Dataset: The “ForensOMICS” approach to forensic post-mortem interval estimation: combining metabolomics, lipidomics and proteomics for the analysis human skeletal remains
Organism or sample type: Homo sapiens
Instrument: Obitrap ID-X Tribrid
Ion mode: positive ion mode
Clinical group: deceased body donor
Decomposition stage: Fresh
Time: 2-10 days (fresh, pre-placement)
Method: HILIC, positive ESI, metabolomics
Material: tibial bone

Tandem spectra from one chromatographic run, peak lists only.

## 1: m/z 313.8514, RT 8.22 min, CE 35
strong (>30%): 147.3575 173.4617 147.3488 147.3675 147.3761 250.5776 187.0712 61.1300 147.3400 129.6271
medium (5-30%): 65.0336

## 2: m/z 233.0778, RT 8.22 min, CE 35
strong (>30%): 153.1742 70.0990 173.0697 74.9561 150.0965 140.1339 142.1238 68.9246

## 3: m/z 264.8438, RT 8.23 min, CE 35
strong (>30%): 112.8952
medium (5-30%): 237.0337 254.2979 96.1101 256.0105

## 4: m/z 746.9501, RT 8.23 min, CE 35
strong (>30%): 746.9494
medium (5-30%): 290.8465 431.8842 437.8955 126.0626 127.1208 96.8544 92.9397 87.0435

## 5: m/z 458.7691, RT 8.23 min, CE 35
strong (>30%): 122.9238 206.8847 70.0647 285.7960 387.1495 452.1512
medium (5-30%): 438.0042 331.7752 154.8151

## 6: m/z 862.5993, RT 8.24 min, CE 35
strong (>30%): 853.0420 809.7825 633.6255 301.7441 279.0270 121.0070 106.0831 99.0163

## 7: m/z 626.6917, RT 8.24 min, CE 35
strong (>30%): 260.9641 101.9031 85.1181 125.9943 298.7172 192.9993 248.2827

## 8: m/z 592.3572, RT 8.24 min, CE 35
strong (>30%): 592.3541 92.0884 334.2707 287.8631 89.0593 142.8739 80.9892 79.9828

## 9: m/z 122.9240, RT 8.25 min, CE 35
strong (>30%): 60.8445 52.4943 96.1194 104.2196 51.5924 105.7351

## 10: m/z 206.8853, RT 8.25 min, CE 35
strong (>30%): 173.4643 91.0536 74.7729 175.9686 132.5352 84.0083 91.2537 53.8550 69.7951

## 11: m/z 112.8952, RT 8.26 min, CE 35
strong (>30%): 96.0803 70.0648 81.0569
medium (5-30%): 69.0444 71.0603

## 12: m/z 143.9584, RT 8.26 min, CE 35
strong (>30%): 84.0803
medium (5-30%): 57.9344 69.9190 61.9275 64.0257 116.1560 91.1015

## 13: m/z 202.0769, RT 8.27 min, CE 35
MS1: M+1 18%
strong (>30%): 202.0769
medium (5-30%): 173.4581 147.3621 147.3521 147.3441 147.3330
weak (<5%): 147.3717 102.0908 147.3802 147.2979 199.7503 56.6033 73.2431 95.1899 142.9065 69.1473 54.2165 90.5097

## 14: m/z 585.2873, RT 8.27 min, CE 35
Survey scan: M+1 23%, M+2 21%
strong (>30%): 585.2863
medium (5-30%): 256.1263 285.9279 89.0590 151.9814 241.2404 329.2055 161.1568 143.1511 291.0521 345.9869 329.8395 210.8783 105.9250 403.9578 374.8911

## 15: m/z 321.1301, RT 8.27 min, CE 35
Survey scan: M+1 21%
strong (>30%): 147.3583 321.1306 173.4628 147.3671 147.3494 147.3395 288.0726 147.3758 73.2630 147.3314 176.3814 118.2387 128.4320 105.5636 114.2167
medium (5-30%): 206.0727

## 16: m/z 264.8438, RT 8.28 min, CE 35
strong (>30%): 112.8954 115.8365 73.0952 99.0929

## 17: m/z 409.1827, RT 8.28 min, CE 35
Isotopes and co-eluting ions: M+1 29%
strong (>30%): 98.0595 239.1020 129.1016 70.0648 211.1071 115.0861 296.1226 142.8651 244.9501 219.8593 77.1030 335.7661 346.7148

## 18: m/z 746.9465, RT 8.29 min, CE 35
strong (>30%): 293.1424 746.9529 524.8629 450.2453 629.0515 133.0851 593.8513 396.8702 471.4640 479.4317 347.7747 270.7750 474.8118 256.7222 369.2207 167.9804 170.1590 132.1713 155.8309 89.0592 88.9466

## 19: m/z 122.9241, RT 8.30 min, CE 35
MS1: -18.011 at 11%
strong (>30%): 53.2128 74.5269 59.4816 64.3187 94.4143 53.1596 51.7741 63.0981 52.6309 56.9622

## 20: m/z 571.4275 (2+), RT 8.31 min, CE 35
strong (>30%): 173.4575 147.3603 382.2074 283.1398 147.3511 177.1109 133.0854 147.3792 147.3416 147.3703 574.5206 742.9230 754.0386 1061.9059 290.1946 520.6890 1108.5215 236.4738 184.1463 636.8636 297.7715 310.7907 180.6968 308.2594 307.6745 168.0109 219.7459 310.6036 121.4038 170.1538 181.0244 126.7084 147.3225

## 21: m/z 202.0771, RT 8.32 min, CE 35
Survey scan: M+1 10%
strong (>30%): 202.0769
weak (<5%): 134.1748 85.8975

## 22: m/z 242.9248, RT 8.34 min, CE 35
strong (>30%): 184.1153 83.0199 128.9687 146.8511 161.0727

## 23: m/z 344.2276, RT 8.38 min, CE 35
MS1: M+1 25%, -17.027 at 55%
strong (>30%): 129.1017 72.0804 189.1226 86.0959 132.1014 320.2305 321.0410 129.9662

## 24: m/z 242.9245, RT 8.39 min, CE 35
strong (>30%): 173.4568
medium (5-30%): 98.3305 127.5790 97.0333 66.1937 87.1557 111.2212 66.0502 68.4722 74.7359 63.9023

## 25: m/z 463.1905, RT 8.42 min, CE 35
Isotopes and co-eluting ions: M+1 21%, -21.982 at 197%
strong (>30%): 463.1903
medium (5-30%): 265.1255 146.8913
weak (<5%): 249.8842

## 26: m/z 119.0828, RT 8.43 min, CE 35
strong (>30%): 59.0682 58.0648 60.0760 59.0726

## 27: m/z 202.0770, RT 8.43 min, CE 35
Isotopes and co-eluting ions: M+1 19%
strong (>30%): 202.0769
weak (<5%): 144.1012 165.8210 70.0115 78.8931

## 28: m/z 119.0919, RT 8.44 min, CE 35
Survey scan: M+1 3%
strong (>30%): 119.0891 59.0682
medium (5-30%): 58.0648 60.0760 59.0726

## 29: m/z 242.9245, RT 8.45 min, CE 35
strong (>30%): 173.4640 138.9686 181.5834 95.0049 107.2112

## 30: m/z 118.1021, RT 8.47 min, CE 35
strong (>30%): 58.0648 59.0726

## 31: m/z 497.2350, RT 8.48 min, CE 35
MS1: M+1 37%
strong (>30%): 497.2349
medium (5-30%): 333.9732 317.8513 279.1040 74.9547 75.0323 71.9788

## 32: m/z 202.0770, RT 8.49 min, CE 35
strong (>30%): 202.0769
weak (<5%): 145.9522

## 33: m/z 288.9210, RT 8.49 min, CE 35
strong (>30%): 90.9761 171.1371 57.0696
medium (5-30%): 132.0631 107.9633 221.0382

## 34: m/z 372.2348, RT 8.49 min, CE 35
strong (>30%): 372.2348 171.0757 327.1997 86.0961 89.0593 133.0853 176.8131 93.9369 88.0584 146.0102

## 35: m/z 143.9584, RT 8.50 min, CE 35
strong (>30%): 98.0960 58.0649 132.9391 74.0109 63.9481

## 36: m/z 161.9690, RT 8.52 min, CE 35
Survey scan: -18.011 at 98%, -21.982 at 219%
strong (>30%): 61.0536 72.9996 69.0831

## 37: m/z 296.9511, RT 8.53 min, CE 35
strong (>30%): 228.9630 57.0696 254.2434 95.0850 265.1595 207.1196 249.0235

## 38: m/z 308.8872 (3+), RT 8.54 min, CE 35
strong (>30%): 173.4641 160.1327 173.4554 388.4641 727.0986
medium (5-30%): 188.6145 303.5267 341.8790 165.8130 242.2964 118.5481 191.4002 167.8806 155.1890 117.4164 111.8356 150.9490 127.3267 118.2840 120.6433

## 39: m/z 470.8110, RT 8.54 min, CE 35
strong (>30%): 70.0648 87.0436 254.1127 164.9437 246.0820 333.7993 169.0751 169.8647

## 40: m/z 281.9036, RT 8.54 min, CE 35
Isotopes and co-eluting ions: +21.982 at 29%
strong (>30%): 90.9762 264.2477 250.1112
medium (5-30%): 232.0885 82.9056
